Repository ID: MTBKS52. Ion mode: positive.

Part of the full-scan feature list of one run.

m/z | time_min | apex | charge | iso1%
114.970 | 5.48 | 1.2e1 | - | -
158.004 | 5.49 | 2.1e1 | - | -
744.223 | 5.50 | 4.3e1 | - | -
112.957 | 5.50 | 1.3e1 | - | -
332.090 | 5.50 | 6.1e0 | - | -
102.095 | 5.51 | 2.2e1 | - | -
117.937 | 5.51 | 9.9e0 | - | -
137.986 | 5.51 | 6.9e0 | - | -
771.244 | 5.51 | 1.4e1 | - | -
331.085 | 5.52 | 4.1e1 | - | -
788.121 | 5.52 | 9.8e0 | - | -
691.221 | 5.54 | 3.6e1 | - | -
100.507 | 5.55 | 1.0e1 | - | -
241.891 | 5.56 | 8.1e0 | - | -
128.955 | 5.56 | 4.8e1 | - | -
201.003 | 5.56 | 1.3e1 | - | -
595.295 | 5.58 | 3.0e1 | - | -
100.511 | 5.58 | 1.4e1 | - | -
115.964 | 5.59 | 1.5e1 | - | -
111.987 | 5.59 | 1.2e1 | - | -
201.012 | 5.61 | 1.7e1 | - | -
140.963 | 5.61 | 7.0e0 | - | -
112.019 | 5.62 | 2.1e1 | - | -
661.183 | 5.64 | 9.3e0 | - | -
102.012 | 5.64 | 7.1e0 | - | -
128.955 | 5.65 | 4.4e1 | - | -
185.985 | 5.65 | 1.4e1 | - | -
145.930 | 5.65 | 9.2e0 | - | -
186.960 | 5.66 | 3.7e1 | - | -
112.959 | 5.66 | 1.2e1 | - | -
100.511 | 5.68 | 1.0e1 | - | -
659.171 | 5.69 | 4.3e1 | - | -
100.508 | 5.69 | 1.3e1 | - | -
169.982 | 5.71 | 1.5e1 | - | -
691.231 | 5.72 | 3.2e1 | - | -
110.022 | 5.72 | 1.3e1 | - | -
142.968 | 5.72 | 1.1e1 | - | -
771.215 | 5.74 | 3.9e1 | - | -
145.931 | 5.74 | 1.2e1 | - | -
330.079 | 5.78 | 2.6e1 | - | -
149.960 | 5.79 | 1.0e1 | - | -
114.974 | 5.80 | 1.2e1 | - | -
112.017 | 5.81 | 1.9e1 | - | -
158.003 | 5.82 | 1.6e1 | - | -
102.093 | 5.83 | 2.4e1 | - | -
111.984 | 5.83 | 1.6e1 | - | -
111.520 | 5.83 | 8.9e0 | - | -
169.976 | 5.85 | 1.1e1 | - | -
115.971 | 5.86 | 1.7e1 | - | -
139.036 | 5.87 | 1.9e1 | - | -
1301.017 | 5.89 | 5.7e0 | - | -
237.964 | 5.89 | 3.2e1 | - | -
111.524 | 5.89 | 7.1e0 | - | -
169.984 | 5.90 | 8.1e0 | - | -
201.011 | 5.91 | 1.7e1 | - | -
689.209 | 5.92 | 1.9e1 | - | -
182.986 | 5.92 | 1.8e1 | - | -
527.164 | 5.92 | 1.3e1 | - | -
493.146 | 5.92 | 6.1e0 | - | -
358.146 | 5.93 | 3.0e1 | - | -
1136.895 | 5.94 | 1.4e1 | - | -
102.094 | 5.94 | 2.2e1 | - | -
659.182 | 5.94 | 8.8e0 | - | -
201.005 | 5.97 | 1.4e1 | - | -
1713.708 | 5.97 | 1.1e1 | - | -
186.959 | 5.98 | 3.6e1 | - | -
158.006 | 6.00 | 1.9e1 | - | -
745.207 | 6.00 | 1.5e1 | - | -
114.970 | 6.00 | 1.2e1 | - | -
111.988 | 6.01 | 1.7e1 | - | -
110.024 | 6.03 | 1.7e1 | - | -
470.122 | 6.03 | 9.6e0 | - | -
130.013 | 6.03 | 7.1e0 | - | -
128.955 | 6.05 | 4.4e1 | - | -
186.962 | 6.05 | 3.1e1 | - | -
155.002 | 6.05 | 3.6e1 | - | -
775.219 | 6.05 | 3.1e1 | - | -
469.122 | 6.05 | 2.9e1 | - | -
112.962 | 6.05 | 1.8e1 | - | -
114.976 | 6.06 | 1.4e1 | - | -
1704.687 | 6.06 | 6.6e0 | - | -
112.017 | 6.07 | 2.2e1 | - | -
113.014 | 6.07 | 8.1e0 | - | -
201.014 | 6.08 | 2.2e1 | - | -
169.982 | 6.09 | 1.3e1 | - | -
671.199 | 6.11 | 1.9e1 | - | -
156.968 | 6.11 | 1.2e1 | - | -
631.139 | 6.14 | 8.1e0 | - | -
112.019 | 6.16 | 2.2e1 | - | -
115.971 | 6.17 | 1.1e1 | - | -
139.965 | 6.17 | 7.3e0 | - | -
114.971 | 6.18 | 1.4e1 | - | -
172.004 | 6.19 | 8.1e0 | - | -
158.010 | 6.20 | 1.7e1 | - | -
102.010 | 6.21 | 8.7e0 | - | -
110.023 | 6.22 | 2.5e1 | - | -
159.973 | 6.22 | 1.3e1 | - | -
139.987 | 6.22 | 1.3e1 | - | -
115.080 | 6.23 | 1.1e1 | - | -
112.960 | 6.23 | 8.1e0 | - | -
